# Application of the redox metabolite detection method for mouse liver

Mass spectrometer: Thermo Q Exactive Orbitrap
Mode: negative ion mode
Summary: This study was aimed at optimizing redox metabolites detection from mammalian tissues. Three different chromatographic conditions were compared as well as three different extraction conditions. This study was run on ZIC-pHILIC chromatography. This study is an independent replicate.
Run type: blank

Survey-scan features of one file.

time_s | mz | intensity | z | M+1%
138 | 297.917 | 2.4e4 | - | -
139 | 144.976 | 2.9e4 | - | -
141 | 194.906 | 8.8e4 | - | -
141 | 337.206 | 3.2e4 | - | -
142 | 86.000 | 3.4e5 | - | -
142 | 105.989 | 1.2e5 | - | -
142 | 260.929 | 3.7e4 | - | -
142 | 207.012 | 3.5e4 | - | -
142 | 248.973 | 2.8e4 | - | -
144 | 115.076 | 5.1e5 | - | -
144 | 311.296 | 3.0e4 | - | -
144 | 131.035 | 2.9e4 | - | -
144 | 213.143 | 2.9e4 | - | -
144 | 187.134 | 2.7e4 | - | -
147 | 173.118 | 4.7e4 | - | -
147 | 238.128 | 2.8e4 | - | -
148 | 153.092 | 2.8e4 | - | -
153 | 114.936 | 4.1e4 | - | -
154 | 162.960 | 1.1e5 | - | -
156 | 156.943 | 3.4e4 | - | -
157 | 114.936 | 3.1e4 | - | -
157 | 137.025 | 3.0e4 | - | -
160 | 426.860 | 2.9e4 | - | -
162 | 248.973 | 2.6e4 | - | -
163 | 114.936 | 5.0e4 | - | -
163 | 220.147 | 4.5e4 | - | -
166 | 121.030 | 3.4e5 | - | -
166 | 125.097 | 2.5e4 | - | -
166 | 114.020 | 2.4e4 | - | -
168 | 91.022 | 1.1e6 | - | -
172 | 114.936 | 4.6e4 | - | -
174 | 151.077 | 3.2e4 | - | -
175 | 135.945 | 1.8e5 | - | -
175 | 305.212 | 4.0e4 | - | -
178 | 131.035 | 2.9e4 | - | -
180 | 121.030 | 3.4e5 | - | -
180 | 76.970 | 2.5e5 | - | -
180 | 89.024 | 2.0e5 | - | -
180 | 220.147 | 4.7e4 | - | -
181 | 114.936 | 5.5e4 | - | -
183 | 101.061 | 2.1e5 | - | -
183 | 223.134 | 2.8e4 | - | -
183 | 107.934 | 2.6e4 | - | -
184 | 121.030 | 3.4e5 | - | -
184 | 87.045 | 1.6e5 | - | -
184 | 113.097 | 2.6e4 | - | -
186 | 114.936 | 5.5e4 | - | -
187 | 166.958 | 2.7e4 | - | -
189 | 86.000 | 1.4e5 | - | -
192 | 211.134 | 2.9e4 | - | -
195 | 145.051 | 5.1e4 | - | -
195 | 156.943 | 4.6e4 | - | -
196 | 100.986 | 2.3e5 | - | -
198 | 138.942 | 2.5e4 | - | -
199 | 115.076 | 4.0e5 | - | -
201 | 156.943 | 3.7e4 | - | -
201 | 465.305 | 2.5e4 | - | -
202 | 194.906 | 1.4e5 | - | -
204 | 400.869 | 3.2e4 | - | -
204 | 144.976 | 2.7e4 | - | -
205 | 96.977 | 9.7e4 | - | -
205 | 93.019 | 4.4e4 | - | -
207 | 133.066 | 2.9e4 | - | -
207 | 223.134 | 2.4e4 | - | -
209 | 115.076 | 3.9e5 | - | -
212 | 76.970 | 2.7e5 | - | -
212 | 194.906 | 8.0e4 | - | -
213 | 310.878 | 3.2e4 | - | -
215 | 121.030 | 3.3e5 | - | -
215 | 100.986 | 2.4e5 | - | -
215 | 114.936 | 5.0e4 | - | -
215 | 153.092 | 2.7e4 | - | -
215 | 221.155 | 2.5e4 | - | -
216 | 136.974 | 3.0e4 | - | -
221 | 115.076 | 3.7e5 | - | -
222 | 96.977 | 1.2e5 | - | -
224 | 257.982 | 6.3e4 | - | -
224 | 114.936 | 5.9e4 | - | -
224 | 262.153 | 2.6e4 | - | -
225 | 93.019 | 3.3e4 | - | -
227 | 394.966 | 1.2e5 | 1 | 23
227 | 136.040 | 4.3e4 | - | -
227 | 297.917 | 3.2e4 | - | -
228 | 105.056 | 2.4e4 | - | -
230 | 115.076 | 3.9e5 | - | -
230 | 121.030 | 3.2e5 | - | -
231 | 156.943 | 3.7e4 | - | -
231 | 153.997 | 2.7e4 | - | -
233 | 116.935 | 3.0e4 | - | -
236 | 115.040 | 1.4e5 | - | -
236 | 93.019 | 4.1e4 | - | -
237 | 123.902 | 5.6e4 | - | -
239 | 115.076 | 3.9e5 | - | -
239 | 101.061 | 2.1e5 | - | -
242 | 76.970 | 2.6e5 | - | -
243 | 91.022 | 1.0e6 | - | -
243 | 96.977 | 1.1e5 | - | -
245 | 121.030 | 3.3e5 | - | -
245 | 93.035 | 1.7e5 | 1 | 9
245 | 238.128 | 2.8e4 | - | -
245 | 71.014 | 2.4e4 | - | -
248 | 115.076 | 3.6e5 | - | -
248 | 109.041 | 2.5e4 | - | -
252 | 156.943 | 3.8e4 | - | -
254 | 121.030 | 3.2e5 | - | -
254 | 100.986 | 2.3e5 | - | -
255 | 114.936 | 5.4e4 | - | -
255 | 161.009 | 2.8e4 | - | -
257 | 76.970 | 3.1e5 | - | -
258 | 222.915 | 4.0e4 | - | -
258 | 319.900 | 2.6e4 | - | -
258 | 201.113 | 2.5e4 | - | -
258 | 123.009 | 2.4e4 | - | -
260 | 89.024 | 1.9e5 | - | -
261 | 282.911 | 3.1e4 | - | -
263 | 252.074 | 2.9e4 | - | -
266 | 96.977 | 1.1e5 | - | -
266 | 130.931 | 3.1e4 | - | -
269 | 151.040 | 1.1e5 | - | -
269 | 321.211 | 2.7e4 | - | -
269 | 164.003 | 2.5e4 | - | -
269 | 80.012 | 2.5e4 | - | -
270 | 85.030 | 6.2e4 | - | -
273 | 94.981 | 3.1e6 | - | -
273 | 93.019 | 3.8e4 | - | -
273 | 268.236 | 2.5e4 | - | -
275 | 115.076 | 3.8e5 | - | -
278 | 100.986 | 2.3e5 | - | -
279 | 96.009 | 2.5e4 | - | -
281 | 99.045 | 3.0e4 | - | -
284 | 94.981 | 3.1e6 | - | -
284 | 101.061 | 2.0e5 | 1 | 6
284 | 103.999 | 4.7e4 | - | -
285 | 219.940 | 2.5e4 | - | -
285 | 169.992 | 2.4e4 | - | -
287 | 115.076 | 4.0e5 | - | -
287 | 121.029 | 3.1e5 | - | -
288 | 197.958 | 2.8e4 | - | -
290 | 94.981 | 3.0e6 | - | -
290 | 100.986 | 2.5e5 | - | -
291 | 135.971 | 1.1e6 | 1 | 2
291 | 180.034 | 2.8e4 | - | -
293 | 87.045 | 1.7e5 | - | -
293 | 162.961 | 1.2e5 | - | -
294 | 191.108 | 2.5e4 | - | -
294 | 265.163 | 2.4e4 | - | -
298 | 297.244 | 3.3e4 | - | -
299 | 132.868 | 2.4e4 | - | -
301 | 180.989 | 2.5e4 | - | -
305 | 115.076 | 4.0e5 | - | -
305 | 235.134 | 2.4e4 | - | -
307 | 298.157 | 3.2e4 | - | -
310 | 115.076 | 3.7e5 | - | -
311 | 91.022 | 1.1e6 | - | -
311 | 89.024 | 2.3e5 | - | -
313 | 93.019 | 3.9e4 | - | -
314 | 199.098 | 3.5e4 | - | -
316 | 206.047 | 2.8e4 | - | -
316 | 157.051 | 2.4e4 | - | -
317 | 115.076 | 3.9e5 | - | -
317 | 125.097 | 2.5e4 | - | -
320 | 121.030 | 3.3e5 | - | -
325 | 115.076 | 3.8e5 | - | -
325 | 207.945 | 2.9e4 | - | -
326 | 162.960 | 1.3e5 | - | -
328 | 96.977 | 9.8e4 | - | -
328 | 180.989 | 2.4e4 | - | -
329 | 92.025 | 3.5e4 | - | -
331 | 156.943 | 5.2e4 | - | -
332 | 426.860 | 3.0e4 | - | -
334 | 213.150 | 2.4e4 | - | -
335 | 136.974 | 2.5e4 | - | -
337 | 77.970 | 2.9e4 | - | -
340 | 91.022 | 1.0e6 | - | -
340 | 96.977 | 1.1e5 | - | -
340 | 135.045 | 5.6e4 | - | -
340 | 161.009 | 2.5e4 | - | -
344 | 100.986 | 2.4e5 | - | -
346 | 114.936 | 3.4e4 | - | -
347 | 299.044 | 2.9e4 | - | -
349 | 121.030 | 3.3e5 | - | -
350 | 91.022 | 1.1e6 | - | -
350 | 96.977 | 1.0e5 | - | -
353 | 201.113 | 2.5e4 | - | -
355 | 115.076 | 4.0e5 | - | -
355 | 76.970 | 2.8e5 | - | -
358 | 93.019 | 4.3e4 | - | -
358 | 294.135 | 2.9e4 | - | -
358 | 420.855 | 2.4e4 | - | -
359 | 94.981 | 2.9e6 | - | -
359 | 235.954 | 2.9e4 | - | -
361 | 99.045 | 3.5e4 | - | -
361 | 96.009 | 2.9e4 | - | -
364 | 121.030 | 3.2e5 | - | -
365 | 100.986 | 2.3e5 | - | -
365 | 125.061 | 2.6e4 | - | -
367 | 115.076 | 4.0e5 | - | -
367 | 96.985 | 3.7e4 | - | -
367 | 223.134 | 2.5e4 | - | -
367 | 321.211 | 2.4e4 | - | -
370 | 121.030 | 3.2e5 | - | -
371 | 327.180 | 3.6e4 | - | -
371 | 355.188 | 2.9e4 | - | -
371 | 180.989 | 2.7e4 | - | -
371 | 132.868 | 2.6e4 | - | -
376 | 166.023 | 3.1e4 | - | -
376 | 167.038 | 2.6e4 | - | -
376 | 182.010 | 2.4e4 | - | -
377 | 91.022 | 1.1e6 | - | -
377 | 96.977 | 9.8e4 | - | -
379 | 93.019 | 3.6e4 | - | -
379 | 112.040 | 2.6e4 | - | -
385 | 153.092 | 3.1e4 | - | -
385 | 149.061 | 2.5e4 | - | -
388 | 94.981 | 2.8e6 | - | -
390 | 121.030 | 3.3e5 | - | -
390 | 282.911 | 2.9e4 | - | -
391 | 96.977 | 1.0e5 | - | -
391 | 157.051 | 3.3e4 | - | -
393 | 91.022 | 1.1e6 | - | -
393 | 87.045 | 1.8e5 | - | -
393 | 233.191 | 2.4e4 | - | -
394 | 221.182 | 3.0e4 | - | -
396 | 244.985 | 2.4e4 | - | -
397 | 121.029 | 3.2e5 | - | -
399 | 152.035 | 3.0e4 | - | -
402 | 360.888 | 4.7e4 | - | -
403 | 121.029 | 3.0e5 | - | -
403 | 100.986 | 2.4e5 | - | -
403 | 116.929 | 5.3e4 | - | -
403 | 194.906 | 2.6e4 | - | -
403 | 236.979 | 2.4e4 | - | -
409 | 115.076 | 3.9e5 | - | -
409 | 121.030 | 3.2e5 | - | -
409 | 96.977 | 1.2e5 | - | -
411 | 146.025 | 5.4e4 | - | -
415 | 121.030 | 3.2e5 | - | -
415 | 96.009 | 2.9e4 | - | -
417 | 94.981 | 2.9e6 | - | -
417 | 76.970 | 2.9e5 | - | -
417 | 93.019 | 3.8e4 | - | -
417 | 149.010 | 3.1e4 | - | -
417 | 125.061 | 2.5e4 | - | -
418 | 170.997 | 2.6e4 | - | -
420 | 133.066 | 3.0e4 | - | -
420 | 159.103 | 2.5e4 | - | -
420 | 161.009 | 2.4e4 | - | -
423 | 138.020 | 7.8e4 | - | -
423 | 265.164 | 3.2e4 | - | -
427 | 115.076 | 4.1e5 | - | -
427 | 221.182 | 2.9e4 | - | -
429 | 149.061 | 2.6e4 | - | -
429 | 235.954 | 2.5e4 | - | -
430 | 101.061 | 2.0e5 | - | -
430 | 260.929 | 3.8e4 | - | -
430 | 167.038 | 2.7e4 | - | -
432 | 135.971 | 1.0e6 | - | -
432 | 100.986 | 2.6e5 | - | -
432 | 310.878 | 5.3e4 | - | -
432 | 130.087 | 2.5e4 | - | -
435 | 115.004 | 2.5e4 | - | -
436 | 91.022 | 1.0e6 | - | -
436 | 115.076 | 3.8e5 | - | -
442 | 121.030 | 3.3e5 | - | -
444 | 336.899 | 2.7e4 | - | -
445 | 94.981 | 2.7e6 | - | -
445 | 350.870 | 4.5e4 | - | -
448 | 91.022 | 9.7e5 | - | -
448 | 121.030 | 3.4e5 | - | -
448 | 159.066 | 3.2e4 | - | -
450 | 125.061 | 2.5e4 | - | -
451 | 115.076 | 3.6e5 | - | -
453 | 182.010 | 2.4e4 | - | -
457 | 93.019 | 3.7e4 | - | -
459 | 96.978 | 9.9e4 | - | -
459 | 165.997 | 2.6e4 | - | -
462 | 204.913 | 1.0e5 | - | -
463 | 138.942 | 2.7e4 | - | -
463 | 159.103 | 2.5e4 | - | -
465 | 416.842 | 2.6e4 | - | -
471 | 94.981 | 2.7e6 | - | -
472 | 91.022 | 1.0e6 | - | -
472 | 121.030 | 3.3e5 | - | -
472 | 89.024 | 1.9e5 | - | -
477 | 100.986 | 2.3e5 | - | -
479 | 115.076 | 3.7e5 | - | -
480 | 96.977 | 9.4e4 | - | -
480 | 96.970 | 2.8e4 | - | -
483 | 115.077 | 3.8e5 | - | -
483 | 100.986 | 2.2e5 | - | -
483 | 102.056 | 7.0e4 | - | -
483 | 93.019 | 3.6e4 | - | -
483 | 234.933 | 2.6e4 | - | -
483 | 208.935 | 2.4e4 | - | -
485 | 197.958 | 2.5e4 | - | -
488 | 91.022 | 9.9e5 | - | -
488 | 156.955 | 2.7e4 | - | -
489 | 115.076 | 3.7e5 | - | -
489 | 294.904 | 1.1e5 | - | -
489 | 394.966 | 4.3e4 | - | -
489 | 277.145 | 3.2e4 | - | -
489 | 294.135 | 2.9e4 | 1 | 30
491 | 140.966 | 3.7e4 | - | -
495 | 154.948 | 1.7e5 | - | -
497 | 173.082 | 3.1e4 | - | -
500 | 96.977 | 8.2e4 | - | -
501 | 115.077 | 3.4e5 | - | -
501 | 225.186 | 2.8e4 | - | -
504 | 93.019 | 3.9e4 | - | -
506 | 100.986 | 2.3e5 | - | -
509 | 91.022 | 9.9e5 | - | -
509 | 155.072 | 3.3e4 | - | -
509 | 312.902 | 2.8e4 | - | -
510 | 96.978 | 8.9e4 | - | -
510 | 213.143 | 2.6e4 | - | -
512 | 151.077 | 3.0e4 | - | -
512 | 223.134 | 2.4e4 | - | -
513 | 221.182 | 3.3e4 | - | -
515 | 109.041 | 2.4e4 | - | -
516 | 121.030 | 3.3e5 | - | -
516 | 100.986 | 2.3e5 | - | -
518 | 115.076 | 3.8e5 | - | -
518 | 89.024 | 2.3e5 | - | -
518 | 96.985 | 3.0e4 | - | -
519 | 96.977 | 9.3e4 | - | -
519 | 127.040 | 3.1e4 | - | -
521 | 234.933 | 2.8e4 | - | -
524 | 105.056 | 2.7e4 | - | -
525 | 96.977 | 8.1e4 | - | -
528 | 100.986 | 2.3e5 | - | -
530 | 394.966 | 4.4e4 | - | -
533 | 91.022 | 1.0e6 | - | -
533 | 132.868 | 2.7e4 | - | -
533 | 440.861 | 2.4e4 | - | -
534 | 90.971 | 2.1e5 | - | -
534 | 100.040 | 2.7e4 | - | -
534 | 166.023 | 2.5e4 | - | -
536 | 247.912 | 2.6e4 | - | -
537 | 115.077 | 3.6e5 | - | -
537 | 96.978 | 8.9e4 | - | -
539 | 121.030 | 3.1e5 | - | -
539 | 93.035 | 1.6e5 | - | -
540 | 94.981 | 2.7e6 | - | -
540 | 157.051 | 2.9e4 | - | -
540 | 141.056 | 2.5e4 | - | -
542 | 394.966 | 4.0e4 | - | -
542 | 234.933 | 2.8e4 | - | -
543 | 87.045 | 1.5e5 | - | -
543 | 175.025 | 6.5e4 | - | -
543 | 163.113 | 2.9e4 | - | -
543 | 115.004 | 2.7e4 | - | -
545 | 115.077 | 3.7e5 | - | -
548 | 91.022 | 9.7e5 | - | -
548 | 96.977 | 1.1e5 | - | -
548 | 394.966 | 3.7e4 | - | -
548 | 221.182 | 3.0e4 | - | -
549 | 194.940 | 5.9e4 | - | -
551 | 138.942 | 3.0e4 | - | -
551 | 155.947 | 2.6e4 | - | -
552 | 94.981 | 2.7e6 | - | -
552 | 121.030 | 3.1e5 | - | -
552 | 96.977 | 9.0e4 | - | -
552 | 314.887 | 2.6e4 | - | -
554 | 173.958 | 8.1e4 | - | -
554 | 313.931 | 3.3e4 | - | -
555 | 172.958 | 7.1e5 | - | -
555 | 154.948 | 2.4e5 | - | -
555 | 312.914 | 6.8e4 | - | -
557 | 94.981 | 2.8e6 | - | -
557 | 179.989 | 2.8e4 | - | -
560 | 149.010 | 3.7e4 | - | -
562 | 115.076 | 3.7e5 | - | -
562 | 96.977 | 9.6e4 | - | -
566 | 115.076 | 3.8e5 | - | -
566 | 394.966 | 3.4e4 | - | -
568 | 121.030 | 3.2e5 | - | -
569 | 93.019 | 3.8e4 | - | -
569 | 312.902 | 3.2e4 | - | -
569 | 196.011 | 3.0e4 | - | -
569 | 254.919 | 2.4e4 | - | -
571 | 246.930 | 9.4e4 | - | -
572 | 162.960 | 2.2e5 | - | -
572 | 238.889 | 3.7e4 | - | -
572 | 235.905 | 2.7e4 | - | -
573 | 334.897 | 1.1e5 | - | -
574 | 87.045 | 1.5e5 | - | -
574 | 394.966 | 5.7e4 | - | -
574 | 352.895 | 3.3e4 | - | -
574 | 155.072 | 2.9e4 | - | -
574 | 247.912 | 2.9e4 | - | -
577 | 121.030 | 3.1e5 | - | -
578 | 180.958 | 1.1e5 | - | -
578 | 244.906 | 8.9e4 | - | -
580 | 133.087 | 7.4e4 | - | -
580 | 280.905 | 4.4e4 | - | -
580 | 268.924 | 3.7e4 | - | -
580 | 286.923 | 2.6e4 | - | -
581 | 201.113 | 2.4e4 | - | -
584 | 116.929 | 2.6e4 | - | -
586 | 135.971 | 9.1e5 | 1 | 3
